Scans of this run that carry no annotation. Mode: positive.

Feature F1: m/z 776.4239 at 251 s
MZ	relative abundance [%]
245.1134	100
583.3214	24
230.1141	20
725.4187	14
296.1956	13
197.1284	13
246.1165	13
455.2646	12
707.4048	11
584.3261	10
331.1638	10
342.1804	10
229.1553	8
427.2685	8

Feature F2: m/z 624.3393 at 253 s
MZ	relative abundance [%]
622.0282	100
229.1539	15
540.0040	15
212.1027	6
477.9871	6
558.0154	4
281.1493	4
475.9909	4
309.1440	4
331.9523	3
455.9858	3
393.9676	2
413.9782	2
415.9706	2

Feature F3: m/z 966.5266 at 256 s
MZ	relative abundance [%]
360.1909	100
508.2737	21
361.1941	20
409.2076	12
263.1394	11
607.3422	9
509.2732	6
480.2812	4
459.2586	4
381.2099	3
608.3456	3
362.1948	3
169.1339	3
264.1411	3

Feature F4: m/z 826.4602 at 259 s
MZ	relative abundance [%]
344.1812	100
725.4170	46
583.3233	46
227.1030	42
296.1959	37
230.1136	34
199.1085	32
331.1618	26
169.1323	25
726.4177	24
626.3494	23
584.3242	21
608.3378	20
707.4061	20

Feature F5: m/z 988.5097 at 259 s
MZ	relative abundance [%]
988.5118	100
360.1898	11
482.2903	9
986.5248	8
211.1427	7
365.2238	7
344.1732	6
261.1308	6
480.2773	6
512.2723	5
361.1895	5
534.9396	5
742.4249	5
578.2496	5

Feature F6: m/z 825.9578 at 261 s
MZ	relative abundance [%]
344.1807	100
227.1008	68
230.1121	65
725.4177	57
296.1961	53
583.3198	51
726.4194	39
455.2634	37
229.1174	29
342.1797	27
229.1543	27
584.3232	26
169.1354	26
242.1459	25

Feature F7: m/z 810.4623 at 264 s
MZ	relative abundance [%]
360.1905	100
263.1379	49
361.1920	28
264.1450	12
229.1548	11
230.1129	10
195.1140	10
638.3558	9
183.1511	8
639.3514	8
362.1966	7
244.1322	6
459.2639	6
256.1483	5

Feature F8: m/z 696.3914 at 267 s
MZ	relative abundance [%]
305.1280	100
245.1138	38
583.3224	19
200.1383	17
306.1302	17
260.1062	17
232.1124	16
342.1801	12
638.3435	11
427.2698	10
455.2644	9
461.1751	9
155.1163	8
345.1363	8

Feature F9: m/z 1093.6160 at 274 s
MZ	relative abundance [%]
344.1807	100
926.4910	36
345.1829	23
227.1038	18
583.3186	16
927.5056	16
584.3237	15
472.2387	14
455.2620	11
928.5002	10
454.2291	9
199.1085	9
169.1382	7
555.3240	7

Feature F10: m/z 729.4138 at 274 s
MZ	relative abundance [%]
200.1396	100
344.1793	98
583.3242	74
228.1325	60
229.1546	53
342.1801	50
227.1022	49
229.1189	48
199.1081	42
245.1265	40
217.1332	39
120.0814	39
169.1335	38
296.1980	29

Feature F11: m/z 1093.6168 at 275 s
MZ	relative abundance [%]
344.1807	100
926.4988	47
227.0998	32
583.3236	30
345.1829	26
927.5010	24
1032.6008	19
638.3518	15
928.4963	14
229.1161	14
454.2246	13
229.1525	12
199.1094	11
230.1133	11

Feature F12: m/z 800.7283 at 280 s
MZ	relative abundance [%]
120.0805	100
267.1493	87
295.1401	77
409.1908	56
262.1217	39
186.1264	38
121.0849	36
480.2547	32
229.1556	29
185.1660	29
268.1506	26
296.1542	26
665.8198	25
429.2508	24

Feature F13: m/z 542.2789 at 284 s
MZ	relative abundance [%]
213.0874	100
284.1606	74
337.2212	53
120.0810	53
155.0797	52
245.1261	44
252.1343	43
365.2209	43
116.0695	43
136.0749	39
229.1524	36
475.2096	36
110.0683	31
240.1680	29

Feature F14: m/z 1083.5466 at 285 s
MZ	relative abundance [%]
1083.5503	100
365.2175	24
337.2190	16
1055.5521	14
577.2934	12
312.1550	12
155.0803	10
536.1485	10
609.3421	10
366.2187	10
475.2141	10
839.4252	10
717.0529	9
719.3540	9

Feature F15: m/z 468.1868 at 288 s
MZ	relative abundance [%]
325.1286	100
468.1871	48
212.1286	40
257.0679	35
116.0698	34
326.1333	34
229.0718	25
258.0487	25
129.0998	24
172.0961	18
269.0352	17
188.1502	17
95.0129	17
338.1439	16

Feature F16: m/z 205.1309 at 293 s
MZ	relative abundance [%]
105.0699	100
103.0536	25
79.0522	14
106.0727	7
104.0575	7
130.0893	5
174.0973	5
115.0543	4
124.9936	4
157.0799	4
87.0432	4
167.0928	4
77.0371	4
162.9434	4

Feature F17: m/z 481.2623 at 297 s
MZ	relative abundance [%]
481.2590	100
84.0793	20
146.0616	15
188.0700	14
186.1243	14
317.1263	13
120.0805	12
409.1793	12
226.1166	11
258.0638	11
241.1237	10
370.1796	10
322.6729	10
279.1177	9

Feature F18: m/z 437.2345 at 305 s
MZ	relative abundance [%]
437.2341	100
266.1237	17
159.0893	14
212.0857	13
341.2505	12
387.7427	11
84.0818	10
267.1139	10
204.9878	9
366.1977	9
110.0691	9
212.1293	9
116.0714	9
230.0984	9

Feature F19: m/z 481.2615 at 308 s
MZ	relative abundance [%]
481.2582	100
279.1310	16
129.1011	14
255.1136	13
119.0543	10
172.0965	10
285.0133	10
291.1130	9
177.0100	9
103.0642	9
389.8080	9
198.1219	9
303.1875	9
334.7382	9

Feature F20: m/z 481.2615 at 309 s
MZ	relative abundance [%]
481.2594	100
172.0936	21
254.0961	17
263.0532	17
120.0794	15
229.0463	15
89.0614	15
215.0261	13
356.6708	13
235.1136	13
273.0833	12
383.7643	12
457.3383	12
306.1959	12

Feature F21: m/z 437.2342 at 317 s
MZ	relative abundance [%]
437.2346	100
233.1880	41
234.1915	18
328.6600	15
116.0950	14
124.1084	12
240.0852	12
268.1067	12
130.0938	11
178.0590	11
187.0095	11
188.0738	11
233.2259	11
318.1684	11

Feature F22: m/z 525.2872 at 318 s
MZ	relative abundance [%]
525.2863	100
158.0806	12
240.0836	12
302.2955	10
345.7601	10
273.7080	9
110.0703	9
308.8907	9
414.9456	9
478.2882	9
266.9104	8
207.9097	8
256.1293	8
384.2008	8

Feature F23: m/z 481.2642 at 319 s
MZ	relative abundance [%]
481.2596	100
116.0715	15
195.1063	15
172.0964	13
292.0637	11
120.0838	10
236.9871	10
344.8883	10
251.1024	10
287.0071	10
130.0689	10
306.3770	10
428.1769	10
199.0801	10

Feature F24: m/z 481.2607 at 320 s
MZ	relative abundance [%]
481.2605	100
188.0706	25
120.0803	9
409.1689	9
311.2113	8
206.0936	8
458.2231	8
88.9527	8
408.4678	8
269.0814	8
365.2209	8
229.0735	8
252.1257	8
191.0076	8

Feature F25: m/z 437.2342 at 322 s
MZ	relative abundance [%]
437.2328	100
233.1892	35
129.1071	21
120.0793	14
234.1944	13
411.2326	12
184.0690	11
130.1108	10
347.1733	10
140.0092	10
188.0057	10
234.9929	10
312.8615	9
392.2727	9

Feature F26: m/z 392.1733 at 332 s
MZ	relative abundance [%]
236.9809	100
235.1840	95
305.1199	86
149.0260	83
280.0585	78
308.1260	63
170.9589	62
183.1505	62
287.1039	60
289.1446	60
101.9734	55
308.0039	55
94.0655	54
273.0560	54

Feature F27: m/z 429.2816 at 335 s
MZ	relative abundance [%]
429.2806	100
387.2319	21
151.0378	7
172.0956	6
133.0670	6
329.6662	5
181.0984	5
337.8844	5
129.0981	5
235.1332	5
391.2201	4
98.1025	4
110.0699	4
130.0857	4

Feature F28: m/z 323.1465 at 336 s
MZ	relative abundance [%]
308.0312	100
278.0205	81
323.1453	58
290.0220	34
260.0129	33
245.9986	24
251.1240	22
227.9860	17
230.0012	16
186.0082	16
215.0338	16
248.0082	15
161.1006	13
246.0285	12

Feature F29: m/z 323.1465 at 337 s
MZ	relative abundance [%]
278.0196	100
323.1460	85
308.0327	83
260.0108	55
251.1229	36
290.0228	35
245.9942	30
215.0339	23
253.0848	20
230.0017	19
81.0682	16
291.0251	15
197.1243	14
230.9869	13

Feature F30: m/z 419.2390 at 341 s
MZ	relative abundance [%]
419.2410	100
144.0689	30
363.1702	18
248.1472	16
114.0756	14
136.9381	14
149.0972	12
137.1382	12
130.0878	12
290.9393	12
250.9607	12
159.1019	12
300.1669	12
237.1065	11

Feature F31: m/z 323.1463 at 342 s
MZ	relative abundance [%]
278.0219	100
323.1447	96
260.0102	73
308.0329	70
290.0219	45
245.9971	36
251.1219	25
227.9856	15
248.0130	14
309.0304	12
233.0470	12
291.0226	12
215.0308	11
216.0181	11

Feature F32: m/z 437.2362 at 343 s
MZ	relative abundance [%]
437.2355	100
110.0702	22
322.1617	16
193.0350	12
129.1036	11
196.9682	10
282.9568	10
372.9234	10
397.1424	10
240.0879	9
246.0473	9
327.3102	9
270.1385	9
130.0873	9

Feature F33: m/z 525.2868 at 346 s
MZ	relative abundance [%]
525.2886	100
211.1467	13
316.0623	13
523.2667	13
293.0633	10
415.1198	10
260.0989	9
289.0197	9
339.2927	9
347.9959	9
321.1396	9
504.8032	9
171.0733	8
199.0296	8

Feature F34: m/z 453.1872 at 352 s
MZ	relative abundance [%]
453.1819	100
158.0799	29
410.1844	20
264.1765	17
249.1135	16
133.0672	15
98.0632	14
266.0959	14
105.0331	14
86.0354	13
217.1663	13
161.0922	13
323.0053	12
257.0827	12

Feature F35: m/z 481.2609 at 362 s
MZ	relative abundance [%]
481.2616	100
172.0981	26
254.1002	20
465.2495	10
155.0412	10
110.0684	8
363.2709	8
129.1027	8
194.0775	8
87.0451	8
145.0581	8
196.0904	8
157.0276	7
186.1124	7

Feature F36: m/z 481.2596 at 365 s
MZ	relative abundance [%]
481.2612	100
254.0982	13
172.0987	11
90.9719	9
167.0182	8
191.0377	8
269.2112	8
390.8842	8
143.9973	7
276.0873	7
437.2050	7
289.0738	7
332.1561	7
137.0566	7

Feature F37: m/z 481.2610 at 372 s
MZ	relative abundance [%]
481.2637	100
172.0952	24
167.0749	15
120.0782	13
327.1755	10
274.0173	9
254.1026	9
315.0878	8
318.0253	8
144.0650	7
182.9957	7
416.0559	7
109.1035	7
125.1003	7

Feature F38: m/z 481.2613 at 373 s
MZ	relative abundance [%]
481.2606	100
184.0729	21
172.0981	7
104.1123	6
195.0646	6
242.2394	5
189.1659	5
273.0014	5
87.0471	5
107.0452	5
366.0495	5
279.1777	5
160.9879	5
103.0501	5

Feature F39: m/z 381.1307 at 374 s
MZ	relative abundance [%]
381.1306	100
313.2010	11
208.1332	10
130.0870	10
331.2140	9
379.2527	9
248.1531	8
141.0224	7
84.0829	7
175.0584	7
178.0509	7
210.1051	7
197.1355	6
226.9633	6

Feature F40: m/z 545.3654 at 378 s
MZ	relative abundance [%]
545.3636	100
335.1537	10
353.1611	6
503.3163	5
285.1330	4
134.1563	3
209.2302	3
190.1486	3
230.0885	3
345.2054	3
383.1455	3
402.1731	3
174.0999	3
317.1511	3

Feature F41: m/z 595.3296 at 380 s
MZ	relative abundance [%]
335.1526	100
353.1630	70
317.1412	38
595.3292	23
336.1559	20
354.1661	13
318.1460	9
539.2698	8
323.1561	7
337.1546	5
540.2649	4
297.1061	4
415.0831	3
357.1538	3

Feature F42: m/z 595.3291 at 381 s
MZ	relative abundance [%]
335.1519	100
353.1619	84
317.1419	45
336.1571	24
595.3231	20
540.2663	14
354.1674	10
539.2637	9
323.1566	8
337.1521	7
318.1470	7
339.1508	6
158.0854	5
359.1778	5

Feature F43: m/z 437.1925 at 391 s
MZ	relative abundance [%]
437.1895	100
213.1183	41
384.7620	40
324.7689	39
137.0939	38
228.8871	38
369.2025	38
355.0473	38
165.1252	37
333.1692	37
372.8119	37
175.1506	36
255.1208	35
289.1303	35

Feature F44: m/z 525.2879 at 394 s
MZ	relative abundance [%]
525.2854	100
211.0944	12
523.4688	11
254.1016	11
116.0671	10
257.0845	10
130.0847	10
172.0939	9
177.0577	9
253.2076	9
346.9919	9
263.1441	9
291.9888	9
294.1804	9

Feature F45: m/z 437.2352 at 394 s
MZ	relative abundance [%]
437.2341	100
110.0711	11
281.1106	10
379.2042	9
380.1437	8
141.0531	7
176.1226	7
115.0777	7
132.0829	6
137.0473	6
324.1780	6
174.0946	6
117.9507	6
96.0909	6

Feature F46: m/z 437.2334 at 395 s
MZ	relative abundance [%]
437.2340	100
211.0052	12
339.3072	11
138.0522	11
251.1937	11
346.2407	11
139.0841	10
131.9733	10
245.1003	10
163.0703	10
81.0772	9
132.9869	9
84.9583	9
202.1263	9

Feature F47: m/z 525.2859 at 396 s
MZ	relative abundance [%]
525.2872	100
302.1372	10
148.9879	8
434.2984	8
401.0776	7
458.0529	7
120.9969	7
188.9663	7
300.8249	7
389.2159	6
409.1835	6
174.9849	6
347.7440	6
88.8664	6

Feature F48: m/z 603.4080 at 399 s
MZ	relative abundance [%]
603.4058	100
543.1083	5
370.1531	5
333.2128	5
404.8685	5
219.1087	5
462.7576	5
255.0108	5
135.1181	5
294.1839	4
377.2196	4
380.1749	4
457.2026	4
229.1609	4

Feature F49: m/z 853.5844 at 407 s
MZ	relative abundance [%]
853.5819	100
315.1829	7
391.2774	6
457.0791	6
261.7074	6
509.3552	6
631.7848	6
86.0943	6
544.9487	6
801.3898	6
195.0340	5
229.0855	5
328.8907	5
630.4315	5

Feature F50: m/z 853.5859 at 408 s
MZ	relative abundance [%]
853.5901	100
299.2565	24
536.7386	12
735.4692	11
300.2574	10
203.0571	8
292.1145	8
431.1516	8
661.1982	8
213.1589	8
396.0100	8
498.1038	8
525.8159	8
684.1029	8

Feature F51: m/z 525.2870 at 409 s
MZ	relative abundance [%]
525.2885	100
172.1027	12
158.0785	11
299.1722	9
312.1848	9
101.0561	8
123.1205	8
333.3251	8
164.9694	8
164.0948	7
285.1376	7
309.1107	7
315.0876	7
365.0688	7

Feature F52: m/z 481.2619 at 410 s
MZ	relative abundance [%]
481.2606	100
158.0822	11
130.0848	9
254.1015	8
172.0942	8
101.0601	8
224.9972	7
133.0603	7
257.1260	7
296.9143	7
80.9466	7
340.1170	7
287.1889	7
302.2091	7

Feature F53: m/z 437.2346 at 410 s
MZ	relative abundance [%]
437.2349	100
312.0254	10
389.1846	10
147.1207	10
163.1160	10
274.7679	10
254.0942	9
136.1205	9
116.0715	9
374.1373	9
172.0997	9
173.0367	8
286.1389	8
277.9833	8

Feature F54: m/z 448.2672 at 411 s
MZ	relative abundance [%]
448.2668	100
388.2451	49
336.1443	31
190.1200	28
236.1281	27
363.1880	24
177.0288	22
446.2480	22
286.1827	21
364.2264	21
180.9968	20
276.1216	20
86.0908	20
135.1154	20

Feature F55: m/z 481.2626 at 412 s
MZ	relative abundance [%]
481.2623	100
172.0994	10
295.9288	7
307.2057	7
133.1016	7
143.9933	6
284.1451	6
93.0676	6
250.1678	6
313.0938	6
315.0666	6
178.1148	6
158.0796	6
325.1707	6

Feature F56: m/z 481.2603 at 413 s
MZ	relative abundance [%]
481.2612	100
145.0618	16
163.0730	13
204.2203	10
256.1422	10
275.1571	10
354.2390	9
59.0326	9
341.6954	9
116.9900	9
361.2319	9
373.2921	9
277.1489	9
342.9863	8

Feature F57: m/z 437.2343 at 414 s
MZ	relative abundance [%]
437.2369	100
358.1745	13
161.1355	8
190.8429	8
243.1316	8
205.1446	8
87.0451	7
173.1021	7
134.9842	7
186.1137	7
354.2118	7
383.2743	7
259.0934	7
345.2393	7

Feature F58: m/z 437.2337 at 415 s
MZ	relative abundance [%]
437.2341	100
243.1322	13
225.1213	12
379.2002	12
79.0584	10
355.2648	10
169.0979	9
435.2308	9
393.2082	9
194.0775	9
185.1250	8
325.2166	8
131.0865	8
112.8602	8

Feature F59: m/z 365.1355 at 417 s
MZ	relative abundance [%]
365.1353	100
229.1094	15
363.1579	15
117.0822	15
121.1040	14
239.1337	14
291.2282	13
295.0809	13
163.0752	13
297.1915	13
81.9943	12
169.0538	12
294.1154	12
347.1680	12

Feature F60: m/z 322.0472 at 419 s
MZ	relative abundance [%]
308.0323	100
260.0105	86
278.0204	81
290.0216	70
322.0492	36
245.9991	35
248.0194	28
227.9857	25
215.0334	19
186.0108	16
201.0177	16
261.0003	14
289.1121	13
197.0210	12

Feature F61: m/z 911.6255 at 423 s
MZ	relative abundance [%]
911.6271	100
303.2053	5
177.1345	5
567.1044	4
427.1697	4
116.0693	4
86.0981	4
389.9497	4
319.0840	4
220.0867	4
524.6682	4
587.0880	4
527.5953	3
615.7597	3

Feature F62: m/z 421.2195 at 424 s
MZ	relative abundance [%]
421.2199	100
349.1942	15
363.1605	14
140.8998	13
331.2435	13
419.3122	13
300.1806	11
130.0916	11
265.1855	11
363.2368	11
419.1878	11
207.0622	10
244.1104	10
171.0915	10

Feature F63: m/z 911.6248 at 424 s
MZ	relative abundance [%]
911.6266	100
315.1935	8
290.1339	6
478.2272	6
458.1806	6
465.2366	6
132.9846	6
483.1213	6
430.8009	6
516.1973	6
611.2791	6
396.9601	5
606.0024	5
539.2239	5

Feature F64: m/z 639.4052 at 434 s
MZ	relative abundance [%]
639.4045	100
301.1418	18
406.2544	10
324.1710	9
327.2288	9
550.4149	8
131.0729	8
236.9595	8
365.1677	8
234.1498	7
256.9667	7
480.7475	7
323.1804	7
486.9213	7

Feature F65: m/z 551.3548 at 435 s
MZ	relative abundance [%]
551.3525	100
465.2485	7
172.0978	5
287.1418	5
371.1626	5
327.2342	5
301.1370	4
126.0627	4
335.1823	4
229.1053	3
277.2177	3
215.0919	3
254.0974	3
211.1380	3

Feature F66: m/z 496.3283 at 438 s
MZ	relative abundance [%]
496.3277	100
301.1430	8
266.1413	8
89.0597	8
327.2886	7
101.0561	7
160.1190	6
322.1618	6
127.0645	6
174.0932	6
493.8261	6
368.2129	6
212.0749	6
281.1874	6

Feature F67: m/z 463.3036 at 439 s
MZ	relative abundance [%]
463.3009	100
101.0570	10
377.1983	9
217.1126	7
223.1051	7
191.0160	7
327.2222	7
381.1137	6
291.0863	6
87.0452	6
197.0673	6
245.0507	6
318.2007	6
306.1755	6

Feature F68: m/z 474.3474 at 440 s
MZ	relative abundance [%]
474.3502	100
87.0457	32
416.2657	26
172.0994	25
117.0881	23
304.1533	20
305.1509	20
233.1777	19
232.1801	17
472.7067	16
79.0620	15
258.9495	15
108.0801	15
151.1284	15

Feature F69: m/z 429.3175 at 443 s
MZ	relative abundance [%]
429.3182	100
311.2929	12
159.0753	7
371.1624	7
371.1912	6
149.0195	6
303.1415	5
88.0570	5
385.2849	5
156.1149	5
389.1818	5
149.1409	5
179.0765	5
338.2245	5

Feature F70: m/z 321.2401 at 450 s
MZ	relative abundance [%]
260.0091	100
308.0304	82
278.0222	70
290.0223	69
245.9941	42
229.9975	28
248.0037	24
309.0299	22
321.2371	22
319.1281	21
109.1158	18
287.2392	18
186.0053	17
213.1646	15

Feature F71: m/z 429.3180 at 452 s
MZ	relative abundance [%]
429.3165	100
371.1875	7
324.3240	7
311.2963	6
359.2609	5
172.0952	5
163.1312	4
326.1531	4
337.1759	4
357.7341	4
388.3262	4
298.9763	4
345.0876	4
117.0759	4

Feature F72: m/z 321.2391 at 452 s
MZ	relative abundance [%]
308.0319	100
278.0213	85
260.0112	83
290.0204	67
245.9952	50
248.0138	38
303.1376	20
215.0325	19
227.9855	16
291.0300	15
233.0447	15
89.0558	14
128.9740	13
98.1065	13

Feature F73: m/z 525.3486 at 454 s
MZ	relative abundance [%]
525.3500	100
297.2357	6
117.0910	5
523.4747	3
176.1306	3
389.2531	3
313.1939	3
109.0993	3
298.2368	3
327.2313	3
245.1188	3
127.1473	2
432.3702	2
104.0231	2

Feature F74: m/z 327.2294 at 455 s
MZ	relative abundance [%]
327.2278	100
325.2260	11
138.0732	10
97.1049	9
79.0531	8
187.9076	8
133.0970	8
96.0403	7
137.0218	7
181.1599	7
158.9038	7
187.2313	7
215.8606	7
282.2283	7

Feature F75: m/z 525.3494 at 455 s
MZ	relative abundance [%]
525.3487	100
123.1172	4
297.2408	4
389.2507	4
523.4695	3
95.0854	3
430.2812	3
301.1422	3
517.2726	3
505.3426	2
313.2040	2
214.1003	2
165.0129	2
256.1515	2

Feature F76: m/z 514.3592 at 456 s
MZ	relative abundance [%]
505.3347	100
447.2915	83
389.2483	78
371.2394	58
172.0970	50
313.1971	47
115.0750	26
117.0896	25
331.2058	19
255.1438	18
291.2523	17
99.0815	17
102.0517	17
329.1985	17

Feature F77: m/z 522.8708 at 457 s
MZ	relative abundance [%]
389.2486	100
109.1035	89
254.1034	68
313.2018	62
331.2002	61
447.2931	54
184.8879	53
296.1817	51
299.0658	51
410.1894	51
213.0458	50
281.0874	50
155.0709	48
258.0128	48

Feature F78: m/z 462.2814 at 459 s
MZ	relative abundance [%]
462.2804	100
181.1215	48
208.1321	45
290.1330	30
402.2616	18
350.1588	15
226.1422	13
403.2571	12
230.1128	12
162.1258	11
190.1194	11
233.0773	11
289.1326	10
291.1387	10

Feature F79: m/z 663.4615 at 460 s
MZ	relative abundance [%]
663.4637	100
376.2447	12
457.4747	7
136.0652	7
308.2239	7
337.1086	6
178.1201	6
210.9042	6
334.1315	6
432.0645	6
251.1654	6
321.0328	6
324.1889	6
221.1408	6

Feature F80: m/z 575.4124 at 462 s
MZ	relative abundance [%]
575.4126	100
172.1019	3
405.1287	3
164.1052	2
517.3475	2
485.1773	2
134.0919	2
157.0476	2
225.0689	2
331.3251	2
155.0809	2
254.0933	2
197.0994	2
242.8432	2

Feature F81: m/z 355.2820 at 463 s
MZ	relative abundance [%]
355.2816	100
136.1102	30
155.1043	16
119.0501	14
109.1011	13
111.0598	12
95.0804	11
93.0657	11
169.0023	11
162.9105	11
137.1008	11
149.1357	11
290.8997	11
161.1293	10

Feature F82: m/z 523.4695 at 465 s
MZ	relative abundance [%]
385.1804	100
109.1030	80
123.1163	73
87.0507	69
169.1523	64
279.2034	60
161.1294	59
195.1148	58
175.8276	57
235.0451	57
252.1747	55
283.1812	53
355.2950	53
94.9798	50

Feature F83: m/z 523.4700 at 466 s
MZ	relative abundance [%]
523.4699	100
134.1012	45
327.1992	41
83.0854	39
95.0845	36
347.2184	33
89.0635	32
81.0666	31
205.1362	31
195.0427	30
377.2085	30
209.1242	29
252.1491	29
345.1473	29

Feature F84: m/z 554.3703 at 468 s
MZ	relative abundance [%]
554.3691	100
308.1478	10
233.1780	7
262.1425	7
234.1483	6
505.3357	6
529.3627	6
188.1431	6
216.1365	6
244.1347	5
365.2214	5
218.1530	4
174.1316	4
186.1084	4

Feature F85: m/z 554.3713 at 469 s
MZ	relative abundance [%]
554.3700	100
447.2870	6
234.1509	4
529.3631	4
291.1492	3
244.1339	3
505.3343	3
236.1643	3
290.1398	2
81.0308	2
445.2684	2
388.2473	2
469.3402	2
293.1826	2

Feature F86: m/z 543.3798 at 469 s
MZ	relative abundance [%]
447.2921	100
389.2513	70
117.0892	59
505.3338	38
313.2008	32
331.2125	28
163.1136	27
255.1564	27
371.2442	26
186.1257	21
448.2947	19
387.2429	18
506.3407	18
314.1979	18

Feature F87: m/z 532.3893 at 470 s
MZ	relative abundance [%]
108.0835	100
532.3878	95
99.0781	94
157.1230	93
117.0901	69
87.0426	64
175.1355	64
77.9752	52
177.0897	48
234.7435	48
409.1759	48
274.9132	42
317.1944	42
281.1376	41

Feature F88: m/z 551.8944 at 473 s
MZ	relative abundance [%]
447.2956	100
308.1499	85
262.1419	63
117.0855	62
505.3346	60
241.1136	56
313.1997	55
332.2163	54
319.2549	53
429.2780	50
189.0925	49
288.1200	47
175.1588	47
253.1576	47

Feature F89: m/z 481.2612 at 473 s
MZ	relative abundance [%]
481.2603	100
172.1008	16
343.2292	9
167.0726	8
203.1907	8
189.0870	8
121.0977	7
233.0898	7
257.0978	7
339.1853	7
187.0831	7
314.1645	7
221.0790	7
234.9356	7

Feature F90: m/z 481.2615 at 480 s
MZ	relative abundance [%]
481.2629	100
184.8882	12
169.1033	9
479.2486	8
343.2665	8
87.0470	7
172.0983	7
170.0041	6
285.1415	6
169.0103	6
285.8334	6
86.0595	6
279.0287	6
229.1251	6

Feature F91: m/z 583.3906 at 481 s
MZ	relative abundance [%]
583.3909	100
447.2904	9
389.2501	9
117.0905	8
305.2435	8
580.3331	6
121.1021	5
135.1483	5
331.2092	5
301.1441	5
302.1473	5
309.1183	4
436.1735	4
535.9708	4

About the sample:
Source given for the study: environmental samples
Instrument: maXis
Study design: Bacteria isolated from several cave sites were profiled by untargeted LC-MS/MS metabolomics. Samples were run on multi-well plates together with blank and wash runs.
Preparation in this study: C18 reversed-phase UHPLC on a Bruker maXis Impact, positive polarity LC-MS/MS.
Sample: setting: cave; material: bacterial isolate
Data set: Cave Bacteria Metabolic Profiling
Accession: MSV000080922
